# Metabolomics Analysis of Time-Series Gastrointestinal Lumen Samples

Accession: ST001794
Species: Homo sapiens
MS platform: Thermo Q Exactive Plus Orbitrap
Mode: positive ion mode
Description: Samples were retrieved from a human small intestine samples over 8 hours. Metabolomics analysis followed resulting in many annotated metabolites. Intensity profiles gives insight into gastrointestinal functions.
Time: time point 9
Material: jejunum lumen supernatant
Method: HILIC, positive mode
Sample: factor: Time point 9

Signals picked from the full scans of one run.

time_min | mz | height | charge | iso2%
8.90 | 201.0876 | 1.3e6 | 1 | -
8.90 | 90.0916 | 5.8e5 | - | -
8.90 | 398.2047 | 5.0e5 | - | -
8.90 | 335.0957 | 4.4e5 | - | -
8.90 | 326.1832 | 3.1e5 | - | -
8.90 | 195.0439 | 3.0e5 | - | -
8.90 | 603.3475 | 2.4e5 | - | -
8.92 | 288.2039 | 2.0e6 | 1 | -
8.92 | 219.0982 | 1.6e6 | 1 | -
8.92 | 241.0801 | 6.3e5 | - | -
8.92 | 368.1555 | 4.6e5 | - | -
8.92 | 70.0653 | 2.7e5 | - | -
8.93 | 214.1442 | 3.8e5 | - | -
8.93 | 346.1733 | 2.9e5 | - | -
8.93 | 243.0961 | 2.2e5 | - | -
8.94 | 122.0968 | 8.1e5 | - | -
8.94 | 221.1140 | 6.4e5 | - | -
8.94 | 229.1301 | 3.0e5 | - | -
8.94 | 159.0769 | 2.5e5 | - | -
8.94 | 549.2530 | 2.1e5 | - | -
8.94 | 177.0875 | 1.7e6 | 1 | -
8.94 | 72.0810 | 1.7e6 | - | -
8.94 | 199.0695 | 9.7e5 | - | -
8.94 | 176.1036 | 6.5e5 | - | -
8.95 | 198.0857 | 3.5e5 | - | -
8.96 | 555.2423 | 3.0e5 | 1 | -
8.97 | 214.0335 | 6.4e5 | - | -
8.97 | 74.0849 | 2.1e5 | - | -
8.98 | 226.0804 | 9.9e5 | - | -
8.99 | 204.0986 | 1.1e6 | - | -
8.99 | 568.1978 | 2.6e5 | - | -
9.00 | 88.1123 | 6.1e5 | - | -
9.01 | 122.0968 | 8.8e5 | - | -
9.01 | 118.0654 | 2.3e6 | - | -
9.01 | 555.2903 | 2.6e5 | 1 | -
9.02 | 72.0811 | 1.7e6 | - | -
9.03 | 102.1280 | 1.6e6 | - | -
9.03 | 366.1099 | 1.5e6 | 1 | -
9.03 | 389.1860 | 3.8e5 | 1 | -
9.04 | 360.1511 | 2.3e6 | 1 | -
